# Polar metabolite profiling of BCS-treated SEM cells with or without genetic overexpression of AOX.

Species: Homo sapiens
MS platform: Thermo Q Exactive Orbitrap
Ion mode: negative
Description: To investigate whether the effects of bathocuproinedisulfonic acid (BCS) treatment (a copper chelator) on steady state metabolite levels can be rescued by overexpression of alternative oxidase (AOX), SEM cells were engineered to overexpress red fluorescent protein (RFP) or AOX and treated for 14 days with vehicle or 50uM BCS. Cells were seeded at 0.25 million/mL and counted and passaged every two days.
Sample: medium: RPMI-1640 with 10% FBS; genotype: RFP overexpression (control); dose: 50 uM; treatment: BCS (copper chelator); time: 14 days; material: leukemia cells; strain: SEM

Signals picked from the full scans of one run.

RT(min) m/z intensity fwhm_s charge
12.28 87.009 3.5e5 340 -
12.28 154.994 3.3e5 15 -
12.28 109.007 3.2e5 12 -
12.28 201.981 2.4e5 15 -
12.28 275.964 2.3e5 9 1
12.28 639.941 2.1e5 11 1
12.28 125.007 2.0e5 14 -
12.28 229.959 2.0e5 5 -
12.28 460.900 1.6e5 24 -
12.28 227.021 1.2e5 6 -
12.28 241.145 1.0e5 5 -
12.28 440.945 1.0e5 22 -
12.28 434.935 1.0e5 12 -
12.28 253.002 9.4e4 5 -
12.31 136.994 9.8e5 17 -
12.31 135.986 8.6e5 14 -
12.31 168.984 8.5e5 15 -
12.31 138.986 7.1e5 17 -
12.31 125.995 5.8e5 15 -
12.31 107.991 4.6e5 14 -
12.31 154.985 3.3e5 6 -
12.31 156.996 2.8e5 17 -
12.31 126.986 2.1e5 6 -
12.31 633.924 1.4e5 8 -
12.31 617.946 1.2e5 8 1
12.31 94.996 1.2e5 17 -
12.31 528.963 1.1e5 5 -
12.33 125.002 9.0e5 15 -
12.33 198.002 8.0e5 17 -
12.33 154.002 5.4e5 15 -
12.33 197.908 4.6e5 6 -
12.33 247.009 3.5e5 9 -
12.33 284.267 2.7e5 6 -
12.33 396.001 2.2e5 11 -
12.33 371.066 2.1e5 9 -
12.33 604.070 1.9e5 12 -
12.33 364.991 1.7e5 26 -
12.33 368.999 1.1e5 14 -
12.33 268.991 1.1e5 5 -
12.36 124.994 5.9e5 14 -
12.36 197.960 3.8e5 9 -
12.36 167.989 3.4e5 18 -
12.36 481.977 3.3e5 17 -
12.36 98.490 2.8e5 5 -
12.36 154.005 2.7e5 9 -
12.36 152.997 2.5e5 14 -
12.36 209.030 2.4e5 28 -
12.36 241.217 2.2e5 12 -
12.36 333.047 1.8e5 17 -
12.36 409.044 1.7e5 8 -
12.36 503.946 9.3e4 12 -
12.38 185.082 2.2e5 298 -
12.38 250.144 1.6e5 5 -
12.38 123.009 1.6e5 11 -
12.38 124.998 1.4e5 6 -
12.38 290.967 1.0e5 5 -
12.38 237.966 9.7e4 5 -
12.38 459.905 6.6e4 17 -
12.38 289.028 6.6e4 5 -
12.41 113.024 1.4e5 121 -
12.41 251.470 1.4e5 5 -
12.41 259.961 1.3e5 5 -
12.41 547.036 1.3e5 8 -
12.41 130.023 1.2e5 15 -
12.41 238.870 9.5e4 5 -
12.41 236.997 9.3e4 8 -
12.41 241.145 8.4e4 5 -
12.41 278.998 8.1e4 5 -
12.41 291.160 7.7e4 8 -
12.41 337.041 6.8e4 5 -
12.41 380.052 6.7e4 6 -
12.43 143.108 9.8e5 34 -
12.43 326.061 4.9e5 9 -
12.43 381.048 1.9e5 8 -
12.43 525.054 1.5e5 6 1
12.43 139.023 1.3e5 93 -
12.43 287.071 1.2e5 9 1
12.43 609.168 1.2e5 6 1
12.43 288.917 1.2e5 15 -
12.43 359.025 1.0e5 5 -
12.43 402.047 1.0e5 9 -
12.43 276.983 1.0e5 6 -
12.43 339.201 6.5e4 5 -
12.43 261.072 6.4e4 5 -
12.43 431.030 6.4e4 13 -
12.43 349.996 6.2e4 5 -
12.43 297.244 6.0e4 8 -
12.45 354.961 6.1e4 11 -
12.46 226.018 8.0e5 20 -
12.46 212.002 6.7e5 31 -
12.46 349.042 1.5e5 8 -
12.46 158.127 1.2e5 324 -
12.46 98.025 1.1e5 324 -
12.46 166.040 1.1e5 320 -
12.46 306.083 8.8e4 8 -
12.46 234.158 8.2e4 6 -
12.46 486.029 6.2e4 5 -
12.48 286.068 9.9e5 9 -
12.48 287.052 8.0e4 11 -
12.48 85.029 4.4e5 18 -
12.48 159.066 1.6e5 116 -
12.48 174.012 1.6e5 11 -
12.48 351.057 1.5e5 11 -
12.48 631.149 1.3e5 5 1
12.48 227.021 1.1e5 3 -
12.48 149.010 1.0e5 256 -
12.48 177.092 9.8e4 51 -
12.48 161.046 9.6e4 149 -
12.48 242.176 8.3e4 6 -
12.48 327.064 7.9e4 3 -
12.48 123.994 7.2e4 6 -
12.48 152.035 7.1e4 321 -
12.48 257.981 6.6e4 6 -
12.48 342.035 6.5e4 5 -
12.48 169.016 6.3e4 284 -
12.51 131.035 1.8e5 332 -
12.51 83.014 1.7e5 87 -
12.51 169.087 1.1e5 321 -
12.51 185.118 1.1e5 330 -
12.51 179.056 1.1e5 77 -
12.51 187.098 1.1e5 321 -
12.51 122.033 8.4e4 82 -
12.51 111.020 6.9e4 317 -
12.51 96.960 6.7e4 31 -
12.51 235.942 6.6e4 27 -
12.51 146.046 6.4e4 11 -
12.53 319.031 2.7e5 14 -
12.53 185.112 1.4e5 329 -
12.53 122.025 1.3e5 330 -
12.53 157.051 1.2e5 323 -
12.53 461.057 1.1e5 12 -
12.53 170.008 8.5e4 8 -
12.53 198.954 8.1e4 267 -
12.53 171.988 7.2e4 12 -
12.53 211.098 7.0e4 9 -
12.56 112.988 3.2e5 14 -
12.56 88.004 1.8e5 326 -
12.56 142.999 1.3e5 133 -
12.56 339.057 9.8e4 11 -
12.56 137.036 9.4e4 324 -
12.56 98.967 8.4e4 318 -
12.56 143.035 6.2e4 315 -
12.59 92.022 1.4e5 326 -
12.59 146.025 9.2e4 318 -
12.59 163.025 6.1e4 31 -
12.59 175.016 5.9e4 12 -
12.59 213.150 5.9e4 312 -
12.61 422.088 7.4e4 8 1
12.64 116.983 6.7e5 11 -
12.66 175.033 6.1e4 22 -
12.69 565.098 8.5e4 28 -
12.69 135.045 6.2e4 312 -
12.71 133.014 6.2e4 125 -
12.74 105.019 3.6e5 11 -
12.74 392.047 1.9e5 23 -
12.74 175.017 8.4e4 11 -
12.74 359.043 6.8e4 3 -
12.77 144.111 9.0e4 317 -
12.79 125.024 2.3e5 26 -
12.79 97.029 6.8e4 31 -
12.82 172.025 4.0e5 22 -
12.82 112.988 3.2e5 6 -
12.82 337.041 1.0e5 12 -
12.84 143.108 9.1e5 345 -
12.84 115.076 7.7e5 34 -
12.84 217.018 1.1e5 23 -
12.84 167.038 6.1e4 48 -
12.87 93.019 7.6e4 107 -
12.90 312.036 8.3e5 14 1
12.90 356.026 7.9e4 12 -
12.95 579.028 1.1e5 11 -
12.95 544.953 8.2e4 20 -
12.95 316.848 8.1e4 28 -
12.97 160.893 2.4e5 36 -
12.97 183.103 7.9e4 320 -
12.99 543.952 3.1e5 18 -
13.00 240.871 9.0e5 32 -
13.00 238.870 6.1e5 31 -
13.00 521.983 6.0e5 17 1
13.00 162.893 3.5e5 31 -
13.00 242.873 3.4e5 29 -
13.00 239.871 3.3e5 31 -
13.00 164.895 1.4e5 33 -
13.00 137.024 9.2e4 318 -
13.00 271.473 7.9e4 17 -
13.00 421.872 6.2e4 22 -
13.00 159.103 6.0e4 317 -
13.02 234.872 5.1e5 29 -
13.02 237.871 5.5e5 33 -
13.02 349.042 4.8e5 15 1
13.02 236.870 3.3e5 32 -
13.02 229.959 2.4e5 24 -
13.02 159.894 2.4e5 31 -
13.02 158.893 1.2e5 36 -
13.05 156.895 2.0e5 31 -
13.05 161.894 1.3e5 34 -
13.05 190.008 8.5e4 11 -
13.07 318.848 9.6e4 31 -
13.08 189.004 1.1e6 11 -
13.08 112.988 2.3e5 9 -
